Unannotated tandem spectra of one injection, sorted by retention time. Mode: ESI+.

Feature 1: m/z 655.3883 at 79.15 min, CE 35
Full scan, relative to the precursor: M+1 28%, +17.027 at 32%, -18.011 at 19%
327.2370 (22), 393.2670 (15), 399.1230 (12), 423.2744 (11), 477.2844 (12), 479.2560 (9), 481.3729 (9), 497.8147 (14), 515.1454 (13), 539.4099 (9), 563.4717 (9), 565.3791 (9), 574.7856 (14), 613.4423 (14), 615.0905 (100), 623.7263 (30), 630.6783 (10), 631.5404 (43), 636.6172 (43), 637.5342 (80), 639.2397 (52), 647.2877 (9)

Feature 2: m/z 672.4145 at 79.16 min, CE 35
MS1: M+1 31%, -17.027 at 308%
249.0697 (10), 268.9934 (15), 340.3022 (17), 392.3228 (24), 411.4191 (12), 413.3524 (7), 420.8478 (21), 469.6973 (10), 501.3110 (20), 515.0759 (13), 525.4153 (28), 567.5126 (8), 599.2446 (27), 601.6080 (31), 612.4052 (8), 613.7774 (100), 614.6765 (8), 625.6071 (6), 641.5719 (27), 643.3364 (9), 647.9979 (6), 654.9813 (56)

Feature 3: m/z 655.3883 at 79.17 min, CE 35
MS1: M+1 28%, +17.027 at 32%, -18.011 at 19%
237.1315 (16), 266.2738 (16), 327.1851 (22), 329.1022 (15), 384.4167 (14), 393.4249 (15), 449.0406 (15), 503.7339 (18), 550.1398 (15), 552.1907 (14), 555.8133 (17), 597.5440 (24), 615.3806 (41), 616.3762 (62), 624.2897 (20), 631.5406 (44), 632.6006 (31), 637.5706 (100), 638.4661 (57), 639.1113 (47), 639.8214 (44), 647.3041 (18)

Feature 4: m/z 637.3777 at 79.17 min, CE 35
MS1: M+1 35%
183.1134 (1), 201.0921 (2), 238.9984 (2), 313.3127 (100), 331.1399 (2), 341.3036 (2), 355.3430 (3), 383.3375 (2), 385.2844 (3), 397.2968 (3), 401.2008 (1), 409.3152 (2), 421.3326 (3), 439.3116 (11), 457.3969 (58), 475.2617 (11), 619.3399 (4)

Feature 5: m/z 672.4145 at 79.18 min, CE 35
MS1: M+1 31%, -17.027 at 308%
267.2733 (30), 325.2797 (25), 347.2723 (24), 417.4862 (26), 453.5375 (47), 459.2045 (27), 482.2938 (69), 502.2528 (35), 540.0037 (59), 543.6273 (24), 569.6518 (28), 585.7759 (20), 587.3998 (48), 607.3387 (26), 615.6089 (45), 621.6318 (55), 627.1968 (43), 629.4509 (33), 636.8481 (24), 654.2111 (67), 655.4623 (100), 663.6578 (34)

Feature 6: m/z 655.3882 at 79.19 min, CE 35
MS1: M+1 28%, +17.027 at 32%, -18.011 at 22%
247.1782 (12), 272.3024 (21), 313.2302 (17), 330.7444 (12), 406.8607 (11), 409.8016 (16), 477.3475 (12), 488.4690 (12), 493.1846 (11), 515.7114 (13), 563.5441 (13), 588.3851 (15), 595.5357 (22), 601.9294 (13), 613.4666 (18), 615.3087 (100), 619.8250 (18), 623.5842 (48), 631.3805 (69), 636.5330 (54), 637.5847 (54), 639.4410 (91)

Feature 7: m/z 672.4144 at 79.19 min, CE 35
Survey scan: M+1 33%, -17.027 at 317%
213.1131 (31), 283.0175 (28), 329.4026 (20), 342.2169 (35), 381.0321 (33), 381.8004 (32), 409.2496 (35), 427.1518 (14), 492.1748 (35), 501.5538 (71), 532.6486 (25), 540.5324 (18), 544.4360 (13), 571.1520 (100), 591.0287 (51), 598.4062 (18), 613.6244 (26), 626.3246 (53), 641.7070 (32), 644.3560 (22), 653.4678 (51), 655.4981 (37)

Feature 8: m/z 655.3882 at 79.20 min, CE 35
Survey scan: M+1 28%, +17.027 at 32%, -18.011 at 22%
327.3320 (20), 347.3250 (11), 407.1238 (17), 529.7910 (11), 537.5234 (11), 559.8100 (14), 575.4694 (28), 596.6442 (12), 611.2539 (20), 615.3339 (45), 616.2515 (36), 617.3935 (14), 619.4413 (11), 620.5760 (12), 624.3658 (37), 631.3186 (20), 632.4749 (30), 637.4033 (100), 638.3018 (49), 639.6838 (56), 640.4832 (37), 647.3455 (10)

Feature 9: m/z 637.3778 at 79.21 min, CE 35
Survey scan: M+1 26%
201.1383 (2), 239.0613 (1), 257.1418 (1), 313.2852 (100), 331.0945 (2), 341.2540 (2), 355.3669 (2), 383.2025 (2), 385.3814 (2), 409.2715 (3), 421.2698 (2), 438.7111 (2), 439.3671 (9), 457.3063 (56), 474.7830 (2), 475.4175 (12), 619.2076 (4)

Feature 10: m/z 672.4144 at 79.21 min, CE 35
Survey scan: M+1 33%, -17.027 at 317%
271.2805 (29), 299.3244 (23), 383.3392 (28), 385.2423 (24), 403.0527 (48), 407.0585 (24), 434.0378 (45), 459.2188 (38), 482.7470 (88), 498.4535 (22), 547.0439 (41), 583.5480 (24), 592.5823 (24), 601.5748 (25), 611.5116 (32), 629.3083 (84), 635.8869 (55), 641.1461 (56), 642.9338 (51), 645.4988 (65), 655.1440 (100), 656.6886 (51)

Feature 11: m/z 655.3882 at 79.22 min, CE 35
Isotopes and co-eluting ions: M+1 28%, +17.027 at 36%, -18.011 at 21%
287.2353 (9), 307.2737 (11), 313.2006 (14), 331.2134 (11), 389.7625 (8), 410.8289 (10), 438.9627 (10), 493.1986 (9), 515.1524 (12), 520.7048 (10), 533.5238 (9), 537.4423 (11), 551.7454 (11), 567.3726 (9), 615.1779 (77), 623.2299 (16), 624.0359 (9), 631.4447 (19), 636.5286 (75), 637.4669 (100), 639.4348 (19), 653.5975 (12)

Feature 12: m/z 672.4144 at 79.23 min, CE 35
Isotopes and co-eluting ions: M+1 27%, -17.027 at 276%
238.1507 (24), 302.1493 (19), 333.6525 (15), 336.2589 (22), 469.9946 (43), 489.4097 (14), 499.6743 (44), 512.2885 (18), 521.1862 (18), 530.6034 (23), 542.0188 (42), 551.3330 (19), 585.6219 (57), 602.6726 (18), 611.5107 (15), 613.5691 (29), 614.3569 (29), 625.8546 (17), 636.6245 (22), 653.7170 (100), 655.4851 (42), 662.8878 (33)

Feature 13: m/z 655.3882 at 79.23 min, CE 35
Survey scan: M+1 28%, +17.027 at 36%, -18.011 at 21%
347.4144 (8), 353.3472 (9), 375.2748 (8), 389.3295 (7), 390.2505 (9), 409.2130 (9), 437.4366 (7), 513.5121 (12), 552.4847 (7), 579.8339 (10), 584.2026 (9), 598.6130 (7), 604.3402 (7), 615.2967 (39), 616.3344 (63), 631.8090 (14), 632.4932 (14), 635.7910 (7), 637.5208 (100), 638.4335 (66), 639.4668 (66), 647.3377 (22)

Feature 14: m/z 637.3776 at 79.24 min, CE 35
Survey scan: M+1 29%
183.0328 (2), 201.0572 (2), 239.1446 (2), 257.2016 (1), 313.3204 (100), 331.0292 (2), 341.2542 (2), 355.3448 (2), 383.2620 (2), 385.3300 (3), 397.1548 (2), 409.4077 (4), 421.3630 (2), 439.2786 (12), 457.3190 (61), 475.2545 (12), 618.7179 (1), 619.3679 (2)

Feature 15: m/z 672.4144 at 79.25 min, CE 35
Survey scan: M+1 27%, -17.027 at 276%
325.2509 (28), 333.7400 (11), 380.9860 (8), 401.3315 (8), 420.4881 (9), 438.9513 (7), 455.2139 (8), 471.4726 (17), 503.3857 (10), 523.5013 (9), 541.7399 (11), 543.3493 (9), 575.4617 (10), 615.3076 (13), 624.1312 (18), 627.5589 (22), 629.4332 (17), 630.7482 (7), 636.8795 (14), 641.1364 (15), 642.0456 (16), 655.2750 (100)

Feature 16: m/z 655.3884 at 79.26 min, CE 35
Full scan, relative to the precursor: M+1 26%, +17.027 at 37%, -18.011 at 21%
313.3318 (17), 317.0009 (8), 385.2343 (12), 389.2541 (10), 391.2350 (16), 475.9391 (10), 509.5118 (7), 517.5444 (11), 520.0869 (15), 526.2921 (8), 573.3857 (21), 594.2419 (10), 608.6467 (13), 610.1500 (17), 613.6038 (14), 615.4529 (92), 623.2468 (49), 630.8094 (16), 631.5425 (22), 636.7182 (100), 637.5707 (65), 639.2337 (30)

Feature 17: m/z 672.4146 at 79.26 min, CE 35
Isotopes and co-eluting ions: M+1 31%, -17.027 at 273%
265.2924 (36), 324.1269 (42), 378.3058 (24), 416.3758 (22), 423.6895 (20), 480.7117 (36), 497.2702 (26), 502.7050 (37), 519.3978 (26), 523.3027 (39), 527.8283 (32), 556.6781 (25), 559.3876 (32), 583.5963 (22), 584.5893 (20), 612.2941 (25), 613.3575 (54), 615.4890 (31), 629.1786 (45), 653.4337 (67), 654.6967 (100), 655.5844 (71)

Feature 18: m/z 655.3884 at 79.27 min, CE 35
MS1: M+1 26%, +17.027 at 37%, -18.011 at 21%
293.2873 (13), 377.3887 (16), 450.4202 (22), 489.2101 (20), 525.4949 (13), 529.5739 (15), 540.2581 (16), 574.7271 (16), 578.6435 (14), 595.7195 (17), 596.9404 (20), 598.4776 (17), 601.0792 (15), 615.4843 (23), 616.5247 (30), 617.5723 (17), 623.0482 (14), 624.0194 (20), 632.3201 (29), 637.6582 (100), 638.7045 (28), 639.6516 (26)

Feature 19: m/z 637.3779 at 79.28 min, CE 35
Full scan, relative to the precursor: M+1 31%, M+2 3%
183.0160 (2), 201.0399 (3), 313.2676 (100), 331.0951 (2), 341.3519 (3), 355.3326 (2), 367.4044 (1), 383.3126 (1), 385.3782 (3), 397.3748 (2), 409.3687 (3), 421.3209 (2), 439.3335 (10), 457.3105 (55), 475.2416 (13), 619.3568 (3)

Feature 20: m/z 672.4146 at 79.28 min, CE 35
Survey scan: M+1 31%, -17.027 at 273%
266.1548 (10), 292.7125 (13), 364.9322 (12), 423.1102 (7), 437.1409 (12), 475.8801 (6), 503.2877 (12), 525.3820 (8), 529.6445 (6), 548.5870 (7), 575.0339 (7), 581.5971 (12), 592.1249 (14), 601.3973 (11), 627.7098 (9), 628.9847 (22), 632.3669 (11), 640.4191 (14), 645.6310 (12), 649.6047 (15), 655.3159 (100), 656.2863 (12)

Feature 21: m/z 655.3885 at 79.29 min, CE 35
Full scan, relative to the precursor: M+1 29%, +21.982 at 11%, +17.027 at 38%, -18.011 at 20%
272.9153 (12), 331.1422 (18), 447.1664 (12), 451.5068 (17), 456.9254 (11), 477.4916 (11), 499.9653 (12), 537.6561 (14), 552.1924 (14), 554.1893 (18), 555.4728 (14), 596.6639 (12), 597.6500 (17), 614.5193 (17), 615.4345 (74), 623.2488 (22), 631.4870 (11), 632.1408 (21), 636.7375 (100), 637.4306 (92), 638.4203 (26), 639.4803 (25)

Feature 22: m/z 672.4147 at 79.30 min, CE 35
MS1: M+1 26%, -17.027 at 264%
313.2908 (83), 314.3475 (22), 316.9705 (21), 323.2146 (67), 329.7092 (20), 373.0980 (22), 498.3353 (28), 514.3856 (22), 536.1483 (51), 538.3617 (26), 548.9911 (47), 551.3569 (22), 574.5427 (32), 591.3575 (47), 613.2613 (34), 629.1777 (21), 637.0446 (44), 641.5628 (28), 651.4174 (29), 653.3171 (28), 654.3593 (100), 655.3495 (99)

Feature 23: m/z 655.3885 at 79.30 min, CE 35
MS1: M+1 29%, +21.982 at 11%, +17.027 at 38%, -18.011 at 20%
389.1336 (11), 398.3934 (10), 407.0807 (17), 559.3943 (10), 562.2605 (12), 569.7400 (10), 585.5254 (10), 595.4527 (10), 597.2632 (14), 608.2889 (10), 614.9534 (20), 615.9111 (33), 616.7491 (11), 619.1216 (11), 624.5129 (17), 630.7968 (13), 632.2606 (15), 637.6122 (100), 638.6207 (51), 639.6010 (28), 640.3666 (15), 647.4757 (10)

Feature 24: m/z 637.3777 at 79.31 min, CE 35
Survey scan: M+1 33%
183.0165 (1), 201.1137 (2), 239.1557 (2), 313.3011 (100), 330.9750 (2), 341.2372 (2), 354.9431 (1), 367.3644 (1), 383.3674 (2), 385.2482 (3), 397.0310 (2), 409.3376 (3), 421.2708 (2), 439.3118 (15), 457.3632 (62), 475.2664 (10), 618.6231 (1), 619.3896 (4)

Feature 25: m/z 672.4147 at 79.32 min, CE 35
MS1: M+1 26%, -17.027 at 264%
407.1037 (12), 451.7664 (14), 477.4453 (13), 490.2878 (19), 523.3369 (16), 525.2490 (19), 527.2985 (13), 541.3732 (20), 559.5698 (36), 564.6024 (14), 574.5421 (14), 599.4443 (15), 601.2703 (40), 603.7755 (26), 609.7249 (34), 614.3256 (12), 617.0273 (12), 641.4772 (16), 650.6055 (16), 653.5686 (15), 655.2605 (100), 656.5010 (41)

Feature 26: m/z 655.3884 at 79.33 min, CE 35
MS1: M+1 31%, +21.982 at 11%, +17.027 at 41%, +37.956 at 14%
261.2203 (12), 340.9973 (11), 389.3940 (14), 404.4102 (13), 437.3149 (17), 475.7833 (25), 479.4561 (11), 520.8925 (14), 567.6637 (12), 573.6768 (17), 587.6795 (18), 594.9035 (22), 605.0370 (13), 611.4875 (13), 615.3828 (39), 623.4364 (11), 625.4366 (18), 627.4351 (12), 636.6298 (100), 637.6028 (85), 638.8117 (11), 639.4157 (25)

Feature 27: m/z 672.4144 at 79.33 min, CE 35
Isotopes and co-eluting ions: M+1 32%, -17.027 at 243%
211.0520 (28), 227.0139 (17), 304.9599 (15), 338.4194 (24), 373.3908 (18), 377.0296 (48), 419.1708 (21), 455.1924 (21), 499.9472 (37), 581.2697 (25), 583.8547 (26), 586.8510 (30), 611.5577 (37), 616.6122 (29), 626.0923 (43), 633.6531 (78), 646.0225 (43), 652.1409 (26), 653.7722 (79), 654.5209 (100), 655.4866 (66), 663.3254 (48)

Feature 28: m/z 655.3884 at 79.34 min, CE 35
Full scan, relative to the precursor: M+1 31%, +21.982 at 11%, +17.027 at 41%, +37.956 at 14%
303.0130 (10), 351.1977 (23), 389.3129 (11), 408.8092 (9), 437.1617 (8), 482.3964 (12), 516.4705 (10), 529.5641 (7), 585.9357 (10), 589.3026 (8), 594.2516 (8), 601.8801 (8), 609.6333 (9), 611.3820 (20), 615.3243 (22), 616.2193 (26), 620.3961 (9), 623.9197 (10), 633.1036 (8), 637.4890 (100), 638.5419 (60), 639.8847 (91)

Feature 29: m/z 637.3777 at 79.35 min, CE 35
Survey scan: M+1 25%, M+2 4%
183.0429 (2), 200.9242 (2), 329.2890 (1), 331.1671 (3), 341.3315 (3), 355.1491 (3), 367.3682 (2), 383.2776 (2), 385.3176 (4), 397.3152 (3), 409.3540 (5), 421.3625 (4), 439.2034 (23), 457.3220 (100), 475.3362 (16), 545.0967 (2), 569.4387 (1), 591.6501 (3), 593.7325 (1), 601.5392 (2), 618.4240 (3), 619.3711 (6)

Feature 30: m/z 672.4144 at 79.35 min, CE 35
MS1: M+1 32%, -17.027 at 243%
293.1876 (39), 344.2927 (18), 374.7919 (12), 475.4786 (11), 489.8267 (22), 557.4870 (11), 584.6826 (15), 587.2161 (28), 599.6620 (13), 601.1817 (12), 602.6549 (33), 605.4632 (18), 613.6477 (21), 615.4734 (13), 619.2073 (19), 625.8831 (25), 627.4870 (16), 641.2001 (13), 644.1397 (15), 650.0409 (11), 655.2892 (100), 656.1855 (27)

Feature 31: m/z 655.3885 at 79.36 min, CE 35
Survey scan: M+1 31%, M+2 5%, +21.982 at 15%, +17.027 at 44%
237.0848 (8), 289.3358 (10), 394.0858 (10), 419.3502 (8), 465.2003 (7), 481.5270 (11), 493.3472 (9), 525.3023 (7), 531.6547 (7), 533.0566 (11), 536.2065 (8), 565.2003 (9), 591.1245 (9), 597.7774 (26), 609.1378 (8), 615.1056 (10), 623.4822 (9), 631.4744 (12), 632.1858 (13), 636.6356 (100), 637.5471 (56), 638.5576 (10)

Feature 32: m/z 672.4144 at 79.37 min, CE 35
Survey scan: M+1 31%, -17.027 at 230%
309.2977 (13), 371.1237 (19), 387.3172 (12), 391.1878 (49), 406.0960 (17), 407.1572 (12), 419.4938 (21), 436.1829 (24), 454.4997 (18), 458.7554 (20), 489.7451 (20), 504.2062 (16), 612.4993 (13), 629.4072 (38), 633.8454 (16), 637.5377 (24), 639.6115 (26), 640.3970 (63), 650.0128 (16), 654.5201 (100), 656.2201 (15), 663.6462 (29)

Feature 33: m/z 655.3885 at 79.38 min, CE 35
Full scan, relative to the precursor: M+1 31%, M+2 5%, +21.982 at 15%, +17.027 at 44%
288.8494 (13), 317.1510 (20), 377.1812 (14), 485.3066 (15), 493.7793 (20), 530.4303 (15), 541.1440 (16), 549.3365 (18), 552.4716 (25), 574.1721 (19), 577.3539 (20), 587.0424 (16), 592.5591 (16), 596.3264 (14), 612.6238 (33), 615.5347 (21), 616.5569 (15), 625.7551 (18), 632.4376 (13), 637.4375 (75), 638.1685 (100), 639.5186 (62)

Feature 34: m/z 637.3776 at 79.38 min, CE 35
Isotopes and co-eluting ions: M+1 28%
183.1801 (2), 201.1034 (3), 239.1208 (1), 257.2352 (4), 311.8667 (1), 313.3256 (100), 331.1299 (2), 341.2448 (1), 355.3647 (2), 367.4545 (1), 385.3500 (3), 397.2920 (3), 409.3508 (3), 421.4020 (3), 439.1871 (16), 449.3951 (1), 457.4206 (63), 467.3062 (2), 475.3052 (15), 577.1867 (1), 618.3718 (5), 619.3994 (7)

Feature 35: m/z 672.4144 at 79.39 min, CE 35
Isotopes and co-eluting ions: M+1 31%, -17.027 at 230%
284.1627 (9), 317.2166 (12), 327.3328 (11), 349.3459 (12), 355.3620 (10), 387.4047 (12), 503.0510 (17), 507.6025 (17), 529.4643 (14), 531.7070 (9), 538.3076 (12), 563.5844 (9), 581.4367 (17), 587.3709 (14), 599.3101 (10), 613.4898 (20), 614.7332 (12), 623.2482 (11), 626.9254 (13), 629.1123 (33), 629.9893 (13), 655.0557 (100)

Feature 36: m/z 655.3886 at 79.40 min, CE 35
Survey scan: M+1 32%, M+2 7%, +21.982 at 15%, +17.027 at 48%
247.7226 (10), 379.1301 (8), 411.4698 (10), 456.7783 (6), 475.2405 (14), 479.8531 (10), 513.4988 (6), 515.4317 (8), 521.2526 (9), 531.4467 (7), 541.2162 (6), 553.4831 (10), 564.4386 (14), 593.4770 (14), 597.6559 (9), 602.4393 (6), 615.3195 (23), 619.5790 (13), 623.5087 (7), 625.3757 (22), 636.5344 (77), 637.4346 (100)

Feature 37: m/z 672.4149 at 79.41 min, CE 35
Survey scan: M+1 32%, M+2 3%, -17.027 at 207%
293.3625 (16), 382.8980 (20), 385.3805 (23), 415.3709 (21), 419.4527 (22), 427.3448 (13), 442.3470 (45), 465.6732 (23), 528.3217 (16), 537.3438 (13), 581.9968 (15), 607.2567 (12), 608.2366 (16), 627.0560 (46), 628.6226 (32), 629.4860 (45), 635.9108 (21), 650.8859 (12), 653.4209 (15), 654.4741 (100), 655.4615 (26), 663.6691 (18)

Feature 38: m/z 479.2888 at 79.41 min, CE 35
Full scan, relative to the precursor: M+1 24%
245.1716 (2), 263.1942 (4), 307.3409 (2), 337.3081 (88), 417.1423 (5), 460.6922 (12), 461.3806 (100)

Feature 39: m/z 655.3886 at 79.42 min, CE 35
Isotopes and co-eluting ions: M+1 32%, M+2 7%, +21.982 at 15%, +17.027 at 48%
327.3088 (19), 389.3719 (28), 429.6812 (12), 445.2121 (24), 463.5034 (12), 475.3342 (16), 497.6565 (13), 513.0809 (16), 555.5168 (18), 558.5759 (16), 581.3743 (14), 584.7559 (17), 586.7845 (31), 594.2103 (14), 595.2133 (22), 598.5184 (20), 612.0060 (25), 612.6332 (15), 625.4160 (28), 637.5774 (100), 638.6008 (41), 639.4437 (25)

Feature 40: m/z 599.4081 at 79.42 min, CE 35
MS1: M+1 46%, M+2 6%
203.1604 (14), 207.1268 (7), 209.0476 (7), 221.2086 (100), 233.1536 (7), 247.2464 (12), 263.2085 (6), 281.2705 (7), 287.2446 (11), 299.2505 (16), 355.4127 (6), 365.2908 (10), 391.4158 (36), 419.4146 (11), 427.4915 (19), 441.4071 (10), 507.4397 (92), 525.4365 (10), 543.5768 (7), 563.4620 (14), 581.4315 (74), 582.4063 (8)

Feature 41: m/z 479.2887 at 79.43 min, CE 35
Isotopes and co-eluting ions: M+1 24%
263.2980 (6), 307.2901 (2), 337.3781 (86), 416.9742 (4), 461.2438 (100)

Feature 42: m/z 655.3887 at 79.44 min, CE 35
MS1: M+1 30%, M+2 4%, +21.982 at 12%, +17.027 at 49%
301.9451 (5), 383.0525 (6), 400.1908 (12), 406.8719 (6), 414.3913 (12), 418.3126 (6), 523.2963 (12), 556.5295 (6), 580.6706 (8), 581.5424 (8), 589.9793 (6), 595.3436 (8), 610.1902 (11), 611.6448 (11), 616.5813 (11), 624.2211 (17), 628.7661 (6), 631.4208 (6), 632.4478 (7), 636.8139 (100), 637.5847 (60), 638.3197 (8)

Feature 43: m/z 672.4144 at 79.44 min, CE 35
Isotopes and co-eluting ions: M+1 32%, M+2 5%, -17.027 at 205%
212.1839 (26), 293.2744 (44), 417.1620 (43), 448.6617 (23), 528.6413 (32), 537.5941 (61), 544.3687 (21), 573.4627 (24), 584.7430 (38), 590.3334 (20), 613.6131 (31), 615.1962 (37), 618.4634 (33), 625.7347 (43), 636.5221 (25), 640.0710 (25), 641.4086 (44), 654.0916 (26), 655.0510 (100), 655.6699 (27), 656.9255 (20), 661.2675 (26)

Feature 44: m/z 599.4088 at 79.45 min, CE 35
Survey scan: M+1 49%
203.1894 (14), 207.1517 (6), 209.0359 (7), 221.1941 (100), 247.3025 (6), 281.2946 (7), 287.1997 (8), 364.4141 (9), 365.3583 (11), 373.2723 (6), 377.2842 (9), 391.3651 (26), 405.2368 (6), 419.3427 (10), 427.4623 (12), 441.5019 (7), 507.4570 (71), 525.3893 (8), 543.5468 (6), 563.5928 (11), 580.7448 (8), 581.4879 (48)

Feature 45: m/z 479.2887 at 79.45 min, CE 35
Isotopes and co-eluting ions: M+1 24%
263.3066 (5), 264.3164 (3), 337.2951 (75), 338.3460 (48), 417.2153 (5), 418.1409 (3), 461.3036 (100), 462.2608 (62)

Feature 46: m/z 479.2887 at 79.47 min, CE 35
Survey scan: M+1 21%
245.2991 (2), 263.3278 (5), 307.3562 (2), 337.4159 (81), 417.2727 (5), 460.5426 (10), 461.2554 (100)

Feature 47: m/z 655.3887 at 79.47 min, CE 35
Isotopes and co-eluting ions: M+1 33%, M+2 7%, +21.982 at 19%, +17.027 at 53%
309.1995 (5), 325.1946 (6), 376.4245 (6), 389.3914 (10), 404.2639 (5), 409.2847 (6), 443.3016 (5), 444.4731 (9), 523.4918 (7), 555.4926 (7), 566.2073 (5), 597.5520 (5), 605.2316 (6), 609.4109 (13), 611.6827 (5), 619.2416 (9), 623.6517 (5), 632.7572 (11), 636.7922 (100), 637.6215 (39), 641.5656 (6), 646.9571 (5)

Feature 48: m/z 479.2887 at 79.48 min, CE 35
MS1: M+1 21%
263.2548 (4), 307.2727 (2), 337.3553 (82), 417.1599 (5), 418.2101 (2), 461.2559 (100), 462.2941 (44)

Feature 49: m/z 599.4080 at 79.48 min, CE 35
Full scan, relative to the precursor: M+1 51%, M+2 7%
203.0973 (9), 207.1648 (12), 209.1893 (7), 211.1575 (9), 221.1364 (100), 233.1563 (6), 235.1100 (7), 247.2289 (7), 299.3152 (15), 347.1447 (7), 365.3676 (8), 373.3094 (10), 377.2070 (7), 391.2966 (36), 419.3516 (13), 427.4652 (19), 441.3109 (9), 507.5021 (81), 525.4767 (8), 543.3215 (9), 563.5062 (10), 581.3849 (76)

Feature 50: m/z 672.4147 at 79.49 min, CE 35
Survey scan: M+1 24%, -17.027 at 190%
340.7332 (20), 382.9656 (19), 419.6804 (20), 450.9273 (17), 460.9118 (19), 510.8500 (16), 538.7841 (23), 540.1611 (18), 543.3640 (27), 553.5923 (24), 554.5087 (19), 603.6063 (21), 605.5036 (22), 612.2338 (20), 613.5317 (16), 626.7375 (23), 636.3567 (17), 644.5421 (17), 653.7131 (69), 654.6298 (100), 655.5662 (22), 663.6490 (43)

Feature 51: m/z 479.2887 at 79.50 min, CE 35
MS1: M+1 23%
245.2843 (1), 263.2446 (5), 337.3395 (72), 417.3115 (3), 461.2268 (100)

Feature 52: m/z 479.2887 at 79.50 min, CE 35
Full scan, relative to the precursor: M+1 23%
245.2770 (1), 263.3105 (3), 264.3159 (2), 307.3767 (1), 337.3060 (76), 338.3534 (35), 417.1620 (5), 418.1484 (2), 461.2537 (100), 462.3311 (42)

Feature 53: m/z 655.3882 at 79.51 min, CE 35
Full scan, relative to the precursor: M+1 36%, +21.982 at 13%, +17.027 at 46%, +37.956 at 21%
193.1753 (9), 275.2480 (16), 295.1721 (16), 373.3768 (12), 375.2849 (11), 384.1853 (11), 417.2243 (9), 453.3577 (11), 469.5508 (12), 525.1800 (11), 539.2778 (11), 549.7333 (16), 608.5167 (9), 613.1874 (9), 617.4640 (12), 618.6472 (9), 619.3422 (23), 623.7815 (15), 627.6489 (13), 636.8405 (100), 637.5290 (83), 638.1609 (9)

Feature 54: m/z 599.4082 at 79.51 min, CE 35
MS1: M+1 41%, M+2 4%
203.2096 (17), 207.1090 (9), 221.0793 (100), 246.9595 (9), 261.1567 (7), 281.1747 (6), 287.0759 (8), 299.3317 (17), 365.2979 (8), 387.2477 (8), 389.3901 (6), 391.3903 (30), 419.3860 (12), 427.3783 (21), 441.3648 (10), 453.3260 (8), 507.5355 (73), 525.4850 (8), 543.4547 (6), 563.5281 (13), 580.7684 (14), 581.5523 (66)

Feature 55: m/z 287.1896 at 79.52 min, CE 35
97.0296 (2), 125.0645 (5), 143.0702 (52), 144.9626 (74), 163.0164 (18), 189.0869 (1), 200.9910 (4), 202.0994 (5), 203.0215 (100), 215.0857 (2), 255.2616 (1), 269.3198 (16)

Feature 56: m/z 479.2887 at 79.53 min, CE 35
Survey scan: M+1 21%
245.2691 (2), 307.3646 (2), 337.3394 (81), 417.1136 (4), 461.2320 (100)

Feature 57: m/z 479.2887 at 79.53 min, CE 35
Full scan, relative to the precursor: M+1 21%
245.2639 (2), 263.3280 (4), 264.3242 (1), 307.2347 (2), 337.3398 (81), 338.3230 (30), 417.1884 (4), 418.2487 (2), 435.1038 (1), 461.2614 (100), 462.3382 (35)

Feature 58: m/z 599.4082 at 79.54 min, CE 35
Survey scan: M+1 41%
203.1337 (8), 207.0577 (8), 209.0974 (4), 211.1479 (5), 221.1397 (100), 232.9867 (5), 247.2397 (7), 281.3226 (6), 287.3176 (9), 299.2595 (8), 365.2821 (7), 391.3000 (23), 401.3013 (5), 419.3637 (11), 427.3555 (12), 441.3865 (5), 453.4193 (6), 507.4449 (53), 543.3239 (4), 563.5439 (7), 580.8292 (10), 581.5711 (50)

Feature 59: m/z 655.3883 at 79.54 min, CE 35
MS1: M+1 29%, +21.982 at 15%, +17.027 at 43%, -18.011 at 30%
266.8730 (7), 285.2025 (6), 389.3495 (7), 395.0128 (9), 407.2367 (11), 418.3897 (7), 420.7319 (7), 429.4009 (12), 436.0671 (8), 453.2468 (8), 455.3098 (8), 456.5358 (7), 467.2487 (9), 471.4517 (9), 473.3125 (22), 579.4583 (6), 595.3919 (15), 597.4016 (7), 625.0093 (16), 636.4827 (100), 637.2038 (51), 637.8763 (30)

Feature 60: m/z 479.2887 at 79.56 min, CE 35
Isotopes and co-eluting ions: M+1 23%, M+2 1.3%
245.1004 (2), 263.2076 (4), 337.3199 (74), 416.7413 (2), 417.3919 (3), 461.2210 (100)

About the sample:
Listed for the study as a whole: Petroselinum crispum, blank sample
MS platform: LTQ-FT (Thermo Fisher Scientific)
Sample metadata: cultivar: Paramount; tissue: shoot; organism: Petroselinum crispum; treatment: cultivation shelf grown, 15N labeled
Project: LC-MS analysis of parsley
Repository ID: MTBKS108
